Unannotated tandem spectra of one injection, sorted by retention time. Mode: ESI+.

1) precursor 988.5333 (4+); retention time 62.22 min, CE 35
Peak m/z	intensity
1067.140	999
1201.935	856
908.771	612
1116.688	533
904.540	426
1238.438	391
1356.630	310
1067.978	233
1202.726	172
859.480	164
969.934	141
937.642	129
756.577	124
803.106	122
765.484	121
1357.609	114
1220.286	102
724.708	95
905.235	94
1026.516	92
774.261	89
1070.269	88

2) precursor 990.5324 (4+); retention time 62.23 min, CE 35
Peak m/z	intensity
1119.228	999
1069.596	993
906.405	879
1068.857	762
1204.757	739
1204.032	736
1118.374	700
1358.833	647
1203.337	563
860.509	542
909.783	502
910.632	446
1175.557	351
1240.521	324
1070.438	300
905.640	279
861.557	247
1071.378	217
1241.517	196
1176.348	195
1222.717	187
775.809	187

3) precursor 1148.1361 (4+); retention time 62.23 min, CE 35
Peak m/z	intensity
1334.471	999
961.636	815
926.085	543
876.663	476
1335.370	453
1420.106	377
1370.750	336
1370.013	303
1525.659	274
770.568	258
1419.148	217
826.807	174
1469.887	159
1469.010	157
867.503	123
827.462	108
713.882	106
911.978	93
761.528	81
962.573	67
1526.567	66
686.732	63

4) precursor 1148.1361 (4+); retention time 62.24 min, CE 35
Peak m/z	intensity
1334.426	999
961.282	439
1370.291	385
1419.383	288
926.008	273
826.819	243
770.521	214
1468.861	158
1369.645	153
1525.314	142
1469.563	131
761.424	89
876.599	89
962.077	85
1673.373	82
904.926	69
1420.068	67
856.669	58
952.609	50
713.600	50
762.963	43

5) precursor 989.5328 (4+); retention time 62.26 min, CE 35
Peak m/z	intensity
1068.329	999
1117.444	627
1203.467	588
1202.517	496
905.853	494
1067.468	437
1118.770	357
904.996	352
1118.079	349
1069.074	335
909.713	313
860.463	297
1357.880	294
908.809	289
910.400	246
1356.999	212
1173.715	192
859.480	186
1240.369	177
1174.511	172
775.555	167
1238.424	158

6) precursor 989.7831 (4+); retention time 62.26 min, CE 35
Peak m/z	intensity
1068.833	999
1202.742	910
1118.281	862
1203.793	786
1068.042	653
910.036	624
906.060	533
1117.393	486
905.267	422
1357.977	391
860.644	314
909.136	280
1069.544	270
775.396	266
1240.445	251
859.546	226
1175.323	221
1119.277	195
803.309	170
1238.559	167
774.431	165
1071.344	145

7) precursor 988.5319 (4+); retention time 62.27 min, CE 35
Peak m/z	intensity
1067.155	999
1201.688	920
904.688	797
1116.809	581
859.539	519
1067.919	491
1238.408	354
908.896	328
1356.368	327
905.674	244
802.884	184
1202.664	141
1221.658	130
1119.355	127
726.189	118
1357.334	118
1117.668	108
545.832	107
1251.341	102
958.753	94
668.218	91
1405.714	89

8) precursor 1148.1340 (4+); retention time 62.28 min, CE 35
Peak m/z	intensity
1335.020	999
1335.727	981
926.266	873
1420.443	703
1371.013	639
961.388	604
962.101	596
877.027	428
1469.805	389
876.302	364
1334.353	361
827.189	332
1419.724	278
1370.093	270
770.530	222
905.226	179
1609.319	163
1526.693	161
1469.040	148
820.142	145
1470.562	143
1610.393	117

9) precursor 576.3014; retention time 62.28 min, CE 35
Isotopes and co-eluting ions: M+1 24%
Peak m/z	intensity
203.211	999
495.244	716
558.351	482
395.165	473
494.480	383
221.209	208
321.173	179
338.421	178
557.146	154
394.469	140
356.085	115
175.048	112
540.377	103
339.033	100
442.369	87
532.545	85
302.324	82
311.098	79
274.284	73
294.946	70
255.322	69
541.237	68

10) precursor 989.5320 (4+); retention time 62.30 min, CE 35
Peak m/z	intensity
1067.967	999
1202.954	888
905.429	826
1117.657	743
1068.569	548
909.976	457
1069.244	450
1118.614	446
909.124	437
1357.792	367
1201.972	347
1203.904	292
859.507	289
1116.792	234
1238.358	227
1070.687	221
1358.640	216
1357.186	215
860.274	214
1174.118	211
1174.951	193
906.340	166

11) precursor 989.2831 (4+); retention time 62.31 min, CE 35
Peak m/z	intensity
1068.006	999
1202.299	722
1117.689	654
1068.834	530
1203.348	502
909.030	440
905.292	431
909.879	363
1174.218	298
859.737	285
1357.302	279
905.975	228
1116.849	219
1067.207	217
1238.413	203
1356.474	199
803.108	183
775.414	171
1240.382	158
1358.112	155
910.566	149
1118.601	146

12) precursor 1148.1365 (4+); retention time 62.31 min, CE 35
Peak m/z	intensity
1335.546	999
961.708	845
1334.697	546
876.554	442
1420.343	315
1370.767	291
1469.614	283
925.896	281
926.639	252
827.110	246
1370.093	230
1371.390	221
1419.723	219
1420.996	206
770.362	161
1470.353	151
962.658	115
1526.726	115
877.428	90
905.238	83
1609.786	76
911.963	71

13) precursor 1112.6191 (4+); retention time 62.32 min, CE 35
Peak m/z	intensity
1518.710	999
1519.411	772
705.139	545
1520.038	219
648.252	214
1408.639	150
1013.446	148
1364.984	135
1012.751	117
1575.825	103
1575.124	93
649.021	90
1364.177	88
591.992	85
859.454	82
738.028	75
696.666	59
1050.886	57
1069.251	51
639.427	49
1409.708	42

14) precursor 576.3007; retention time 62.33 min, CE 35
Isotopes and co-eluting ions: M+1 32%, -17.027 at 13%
Peak m/z	intensity
495.012	999
395.163	989
203.204	951
320.785	476
558.362	393
338.882	278
402.974	267
557.440	173
359.247	124
529.549	118
400.024	117
356.140	115
285.129	100
458.173	98
303.001	95
221.089	94
309.122	89
559.498	86
534.524	86
518.106	79
313.245	77
541.123	63

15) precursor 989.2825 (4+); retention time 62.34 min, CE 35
Peak m/z	intensity
1067.993	999
905.145	636
1202.420	623
1117.735	536
1357.671	472
908.953	435
909.998	371
1174.183	331
1203.124	309
1068.621	293
1069.252	288
906.139	283
1067.010	274
1116.893	240
1203.792	234
860.242	209
859.330	192
775.235	190
1238.396	188
774.352	184
1356.643	175
803.476	153

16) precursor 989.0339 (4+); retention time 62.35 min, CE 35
Peak m/z	intensity
1068.381	999
1202.702	724
1067.393	678
1357.234	543
909.040	541
1201.916	539
905.411	508
1117.385	502
1118.005	364
904.740	358
1116.621	304
859.313	258
860.217	254
1174.613	249
775.154	217
909.786	215
1173.322	170
1173.994	166
774.227	165
1238.491	159
803.031	156
1203.479	153

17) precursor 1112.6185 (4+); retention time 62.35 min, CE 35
Peak m/z	intensity
1519.452	999
1518.639	936
704.784	435
648.394	274
705.455	225
1013.403	163
1408.723	114
1012.765	109
1364.651	106
1364.048	101
1575.376	90
696.127	88
591.935	80
639.625	60
859.283	57
859.982	56
1050.521	56
1576.327	43

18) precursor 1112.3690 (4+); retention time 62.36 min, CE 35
Peak m/z	intensity
1519.027	999
1518.250	496
704.899	448
648.329	252
1012.727	200
1364.655	106
696.010	104
1050.577	99
859.494	79
1363.809	78
1408.712	73
1575.018	57
1409.671	48
591.951	44

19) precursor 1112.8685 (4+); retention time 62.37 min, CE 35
Peak m/z	intensity
1519.793	999
1518.934	707
704.880	342
1013.241	249
705.484	192
648.220	145
1364.530	108
648.920	98
1408.601	68
859.757	66
1365.191	64
591.782	62
1051.056	56
1576.460	54
1295.537	43

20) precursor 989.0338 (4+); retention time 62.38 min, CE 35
Peak m/z	intensity
1068.210	999
1202.519	815
1117.370	640
1067.213	607
908.981	520
859.381	399
905.434	325
1357.645	259
1174.189	255
1118.171	237
904.671	233
1201.627	207
1238.389	203
774.435	192
1070.458	171
860.444	170
1203.256	165
803.054	156
1116.633	141
1356.934	124
1173.189	108
909.851	96

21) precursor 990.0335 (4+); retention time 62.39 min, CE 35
Peak m/z	intensity
1068.273	999
905.860	741
1203.803	618
1118.774	577
1069.114	567
1203.019	457
909.860	434
1117.793	410
1069.804	365
910.681	360
1357.877	317
860.130	242
1240.492	214
909.108	212
1175.201	206
1358.762	173
1174.468	168
803.967	167
861.015	154
1071.050	134
1119.762	128
775.488	126

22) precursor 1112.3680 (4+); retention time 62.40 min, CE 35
Peak m/z	intensity
1518.643	999
704.926	301
1519.517	216
648.402	136
1013.212	130
1408.660	108
1363.993	86
1012.584	76
591.961	66
1364.706	60
859.395	51
696.137	49
582.900	48
639.716	45

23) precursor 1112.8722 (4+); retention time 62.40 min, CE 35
Peak m/z	intensity
1519.127	999
1519.953	469
704.816	202
705.434	172
1013.065	171
648.242	107
1365.007	98
648.880	83
859.758	79
1575.758	77
1408.741	71
1364.175	69
696.125	65
1409.739	59
591.842	49
1013.735	45

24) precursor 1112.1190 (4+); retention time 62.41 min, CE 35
Peak m/z	intensity
1518.536	999
648.446	213
704.806	187
1363.757	148
1012.619	136
1408.824	133
859.566	117
1519.466	87
705.450	59
1575.406	56
1295.669	53
696.231	52
1050.474	46

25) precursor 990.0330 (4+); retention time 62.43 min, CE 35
Peak m/z	intensity
1069.286	999
1118.781	989
1068.356	931
1203.849	859
1202.908	622
905.608	590
1358.099	521
910.557	505
906.332	440
909.729	411
860.443	354
1118.059	353
1117.417	307
1175.409	281
1240.483	278
1174.305	240
1070.965	203
804.083	199
859.541	165
1067.537	149
1359.098	141
908.768	136

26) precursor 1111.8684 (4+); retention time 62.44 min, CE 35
Peak m/z	intensity
1518.250	999
1518.932	860
704.945	618
648.466	254
1012.791	191
1363.768	178
1408.658	157
859.566	122
695.819	118
1364.466	76
1631.553	66
1575.418	61
728.253	56
1574.738	49
696.627	48
1486.125	47
1409.689	46
591.885	43
1050.462	42

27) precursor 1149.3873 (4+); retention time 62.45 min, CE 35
Peak m/z	intensity
1335.310	999
1336.000	903
962.072	838
926.161	679
1420.510	626
876.691	573
1470.165	565
961.341	421
1370.629	373
1371.305	340
1334.627	332
827.544	230
1371.976	192
770.373	184
1526.942	160
1421.386	153
826.912	150
877.653	145
927.045	124
1419.655	119
1526.109	118
912.028	109

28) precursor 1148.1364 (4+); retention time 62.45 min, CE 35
Peak m/z	intensity
1334.148	999
961.464	703
1419.339	547
1369.726	476
876.432	416
925.966	406
770.376	224
1468.678	176
1525.005	149
826.885	129
1334.890	125
686.508	98
1357.655	98
904.766	96
1442.909	94
648.469	83
877.056	77
1251.496	71
819.646	62
902.889	59
1638.360	59
1168.605	58

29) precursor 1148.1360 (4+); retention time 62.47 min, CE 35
Peak m/z	intensity
1335.672	999
962.234	349
1420.492	287
926.133	270
876.861	247
961.364	228
1371.239	185
1370.613	179
1470.384	153
1526.946	111
770.511	107
827.656	99
1421.308	87
905.162	87
1469.633	76
1334.480	75
926.998	71
912.182	69
1371.878	68
826.847	62
820.208	50
939.122	48

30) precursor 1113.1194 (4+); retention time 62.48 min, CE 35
Peak m/z	intensity
1519.958	999
1519.140	622
705.043	430
1013.505	283
950.422	223
821.432	158
648.322	142
1365.057	138
983.376	98
1408.654	83
859.726	78
705.991	72
649.021	71
1576.045	58
1409.746	54
592.029	49
1051.096	47
696.485	41

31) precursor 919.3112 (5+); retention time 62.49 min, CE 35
Peak m/z	intensity
961.500	999
890.172	739
980.109	733
938.142	686
827.118	663
1335.512	649
818.239	560
687.601	529
938.983	526
817.632	517
876.399	493
761.348	465
1334.794	454
947.057	427
867.620	422
1017.820	390
994.945	383
705.065	372
877.138	352
770.608	351
926.207	340
686.486	319

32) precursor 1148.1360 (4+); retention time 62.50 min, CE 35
Peak m/z	intensity
1334.132	999
925.964	816
1369.774	553
961.375	548
1419.326	413
1525.284	295
770.399	193
876.301	173
1468.624	144
826.921	119
952.970	112
761.301	103
937.771	70
763.303	70
1673.044	69
622.302	66
877.009	66
904.729	65
1664.848	64
845.500	57
967.650	56
908.515	54

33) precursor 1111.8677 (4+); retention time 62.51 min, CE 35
Peak m/z	intensity
1519.662	999
1520.440	425
705.043	392
950.436	346
821.349	276
1013.681	243
983.354	174
1518.786	166
648.575	157
1365.000	120
1408.775	91
1576.094	80
706.064	74
696.101	68
591.979	62
639.785	49
1486.990	43
1051.707	43
1012.987	42

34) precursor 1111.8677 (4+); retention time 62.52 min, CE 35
Peak m/z	intensity
1518.306	999
704.853	259
1012.560	187
648.380	135
1574.845	104
1408.714	69
1316.280	67
859.418	62
582.791	62
1363.912	59
1486.503	51
591.715	50
612.616	42

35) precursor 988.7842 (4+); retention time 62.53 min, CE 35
Peak m/z	intensity
1067.374	999
904.841	822
1068.116	627
1202.716	490
1117.439	484
1201.767	406
908.751	372
909.804	365
1356.455	347
1173.841	278
774.143	261
905.605	256
859.326	251
1220.392	243
1116.576	227
1357.461	205
775.117	184
860.055	142
802.985	135
1074.484	129
994.067	110
1221.425	102

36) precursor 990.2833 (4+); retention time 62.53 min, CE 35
Peak m/z	intensity
1069.440	999
1203.506	485
1118.326	422
1068.435	408
905.887	392
1204.276	330
910.616	301
1119.214	296
909.765	287
1358.855	274
860.541	237
1174.814	207
1358.200	158
1240.423	136
1175.721	131
1070.921	130
775.283	120
906.733	115
1202.565	105
776.068	103
859.561	97
1241.389	86

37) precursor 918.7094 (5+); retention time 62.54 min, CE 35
Peak m/z	intensity
876.499	999
686.693	894
818.095	861
939.163	826
761.439	810
1335.010	744
979.894	728
867.538	615
1138.360	607
961.439	597
1137.485	571
770.563	502
962.120	480
938.120	468
1335.722	425
890.056	423
1073.543	409
622.832	407
1017.786	395
856.716	388
704.903	385
946.955	383

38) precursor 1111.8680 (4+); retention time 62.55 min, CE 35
Peak m/z	intensity
1518.402	999
1012.530	273
704.944	208
648.480	207
1363.791	158
1408.869	100
1574.910	90
695.773	48
582.955	45

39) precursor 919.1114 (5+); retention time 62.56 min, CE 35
Peak m/z	intensity
961.591	999
876.464	723
867.425	657
686.533	594
938.173	536
761.345	515
938.971	511
994.880	460
890.045	459
1137.444	434
817.904	410
687.384	381
826.982	322
868.155	311
1158.402	308
622.609	305
1335.142	284
925.979	276
1334.116	271
947.214	239
743.840	231
818.686	203

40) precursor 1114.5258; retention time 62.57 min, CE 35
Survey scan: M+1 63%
Peak m/z	intensity
952.367	999
823.340	757
985.478	399
951.462	203
822.523	168
984.607	126
677.409	103
934.414	102
821.542	62
877.496	58
865.470	47
1039.485	46
703.497	40

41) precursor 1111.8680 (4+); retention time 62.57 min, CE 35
Peak m/z	intensity
1520.465	999
950.334	978
1519.632	859
821.375	713
983.343	448
705.083	354
1013.859	277
648.508	172
1365.606	144
706.163	92
1408.750	84
951.401	82
1576.595	81
932.427	81
696.406	79
675.410	62
822.386	62
591.883	61
639.624	53
1037.458	51
1414.979	51
1364.761	50

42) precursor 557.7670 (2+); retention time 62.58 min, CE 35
Peak m/z	intensity
476.372	999
467.437	190
539.345	172
521.623	102
395.143	70
524.941	68
530.721	68
725.417	65
548.659	63
497.382	58
720.227	55
540.454	52
495.918	49
951.428	43
351.260	42
846.268	41

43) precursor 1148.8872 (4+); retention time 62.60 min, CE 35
Peak m/z	intensity
1334.530	999
961.639	904
1335.375	731
1370.487	551
876.556	484
925.906	407
1419.580	360
1420.362	295
827.078	248
1469.830	232
1369.656	174
926.550	159
1469.017	139
1525.577	109
770.259	107
1526.263	96
912.071	87
869.511	77
818.028	72
1582.198	66
867.703	65
686.436	61

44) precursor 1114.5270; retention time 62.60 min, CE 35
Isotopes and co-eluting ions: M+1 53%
Peak m/z	intensity
823.410	999
952.440	983
985.417	505
951.735	450
822.622	250
677.464	147
984.475	133
934.474	85
1039.519	57
877.445	55
950.571	50

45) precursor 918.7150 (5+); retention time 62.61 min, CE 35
Peak m/z	intensity
961.433	999
686.510	949
817.854	753
938.840	719
994.744	696
1334.497	648
876.380	640
926.073	619
889.921	575
867.435	571
937.909	561
826.919	560
1044.383	544
770.410	524
1335.367	514
818.561	489
857.458	488
1137.851	442
980.087	359
1017.190	357
713.988	350
876.980	322

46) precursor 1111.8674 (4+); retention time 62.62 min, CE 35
Peak m/z	intensity
1520.437	999
950.396	972
1519.783	670
821.360	655
983.311	383
705.458	354
1519.162	320
1013.802	311
1365.678	163
704.818	160
648.934	131
648.244	101
860.012	95
675.387	89
1408.705	85
1576.930	76
1409.741	72
591.962	71
932.406	69
1051.467	67
951.483	60
875.506	60

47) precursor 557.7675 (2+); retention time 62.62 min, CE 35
Peak m/z	intensity
476.144	999
476.796	831
538.945	448
467.701	397
952.370	389
548.501	330
539.994	252
720.236	157
351.805	152
498.358	150
395.247	141
527.135	135
462.628	115
544.191	109
176.086	98
521.522	97
409.957	94
533.071	78
337.363	77
335.372	73
525.640	73
412.215	71

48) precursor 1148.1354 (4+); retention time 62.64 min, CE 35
Peak m/z	intensity
1334.535	999
961.687	933
1370.487	862
1335.413	831
926.062	647
1419.580	507
876.773	413
827.070	391
1420.370	358
1469.197	282
770.581	253
1470.076	189
1526.431	166
1525.644	153
912.121	134
820.013	117
905.025	112
876.143	89
1137.308	79
1609.427	78
962.656	74
952.532	67

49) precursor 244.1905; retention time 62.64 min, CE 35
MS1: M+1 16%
Peak m/z	intensity
226.118	999

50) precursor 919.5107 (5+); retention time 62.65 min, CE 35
Peak m/z	intensity
876.447	999
938.886	729
961.507	643
817.917	630
1138.385	626
867.577	567
995.669	540
890.683	529
687.260	525
1335.187	378
1335.982	365
1045.150	360
980.589	353
947.295	345
770.542	325
962.267	300
648.494	299
925.960	293
979.875	260
686.295	255
826.828	244
939.815	238

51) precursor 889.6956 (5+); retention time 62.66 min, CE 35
Peak m/z	intensity
1013.394	999
704.991	817
1012.698	628
648.286	215
1050.565	144
649.078	120
737.164	114
696.100	110
591.656	80
988.729	76
1051.182	74
1045.909	68
1014.214	59
738.005	57
1364.686	57
859.356	54
1007.638	52
989.889	46
1088.044	44
1060.440	42
823.433	42

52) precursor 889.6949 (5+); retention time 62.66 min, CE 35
Peak m/z	intensity
1012.941	999
704.987	561
648.390	205
1050.573	152
988.820	131
991.144	84
1014.024	79
793.600	72
696.450	70
737.238	67
737.905	66
1088.177	59
591.723	58
1363.841	46
695.740	44

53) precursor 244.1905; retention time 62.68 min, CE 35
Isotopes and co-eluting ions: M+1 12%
Peak m/z	intensity
226.140	999

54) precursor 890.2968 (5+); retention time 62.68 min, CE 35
Peak m/z	intensity
1012.914	999
704.945	602
1013.691	296
648.441	235
1051.183	95
591.815	88
1050.524	84
737.064	66
696.498	50
705.965	48
1007.294	48
1045.338	44
991.412	42
989.803	40

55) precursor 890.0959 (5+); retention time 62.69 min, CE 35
Peak m/z	intensity
1013.177	999
704.988	627
648.444	267
1012.479	221
1050.607	153
737.006	85
1364.182	70
737.933	57
793.592	57
1007.083	53
988.901	52
591.950	43
696.508	42
1088.158	41
705.976	40

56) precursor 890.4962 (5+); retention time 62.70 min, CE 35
Peak m/z	intensity
1012.943	999
705.058	867
1013.606	853
648.537	339
1050.799	133
705.878	124
737.856	103
989.754	94
988.801	91
695.844	90
591.705	72
1007.513	72
1051.448	71
639.705	70
1014.678	66
794.371	62
696.457	60
823.619	59
1015.758	57
953.542	55
1045.465	54
793.574	47

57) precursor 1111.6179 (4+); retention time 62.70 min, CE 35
Peak m/z	intensity
1067.205	999
931.197	729
1518.491	585
977.507	521
613.056	404
1030.643	324
845.346	296
1097.315	264
962.546	195
764.585	195

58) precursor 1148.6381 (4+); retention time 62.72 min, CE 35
Peak m/z	intensity
1334.254	999
961.454	975
1334.931	804
1419.445	680
1370.018	512
827.051	356
1468.933	290
876.431	278
926.091	237
904.823	218
770.428	162
1335.772	148
1525.618	142
926.964	120
820.248	101
911.897	94
1470.038	86
1609.573	82
855.980	80
714.496	74
1370.757	69
622.440	69

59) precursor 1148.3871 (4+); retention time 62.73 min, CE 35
Peak m/z	intensity
1334.136	999
961.424	782
1419.223	459
826.692	243
926.067	175
1369.802	173
1357.814	163
648.475	120
876.111	120
1130.617	114
870.325	109
1609.157	108
911.961	108
1334.975	97
1469.515	76
1002.439	76
774.109	68
647.264	68
1468.865	68
1525.426	67
1581.992	66
862.295	66

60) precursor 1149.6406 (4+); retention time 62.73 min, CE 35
Peak m/z	intensity
1336.401	999
1335.386	665
926.685	509
961.678	462
962.533	432
1421.229	390
1371.518	320
877.279	290
1471.038	286
1470.077	186
1372.414	172
1420.447	162
770.707	158
876.318	154
1527.007	123
827.691	118
826.894	112
1421.938	112
1370.484	97
905.902	92
862.377	90
828.494	87

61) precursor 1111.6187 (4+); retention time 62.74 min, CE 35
Peak m/z	intensity
648.342	999
1518.222	936
901.209	667
406.509	432
695.883	370
1012.460	314
610.719	284
929.984	271
1039.428	257
1408.563	256
704.882	242
1001.212	229
1069.042	228
803.625	193
948.702	185
741.157	177
786.366	129

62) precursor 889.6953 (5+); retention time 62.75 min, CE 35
Peak m/z	intensity
1013.546	999
704.988	647
1012.726	394
648.500	267
1051.095	127
737.185	73
1050.441	69
696.082	64
989.796	62
591.717	61
738.153	60
1045.933	55
991.127	54
1364.906	52
1088.307	48
793.663	44
639.447	44
1035.910	41
988.819	41
706.025	41

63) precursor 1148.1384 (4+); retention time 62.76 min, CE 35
Peak m/z	intensity
961.593	999
1334.188	709
1334.916	636
1419.233	447
1369.656	399
876.364	373
925.975	334
1420.017	248
1370.280	190
1469.406	179
827.009	178
1468.699	159
770.455	129
912.031	117
1525.380	113
905.061	107
868.151	81
735.130	64
926.621	63
952.747	62
917.614	57
762.269	56

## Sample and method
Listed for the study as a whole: Petroselinum crispum, blank sample
Mass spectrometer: LTQ-FT (Thermo Fisher Scientific)
This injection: organism: Petroselinum crispum; cultivar: Paramount; treatment: greenhouse grown, 34S labeled
Data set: LC-MS analysis of parsley
Repository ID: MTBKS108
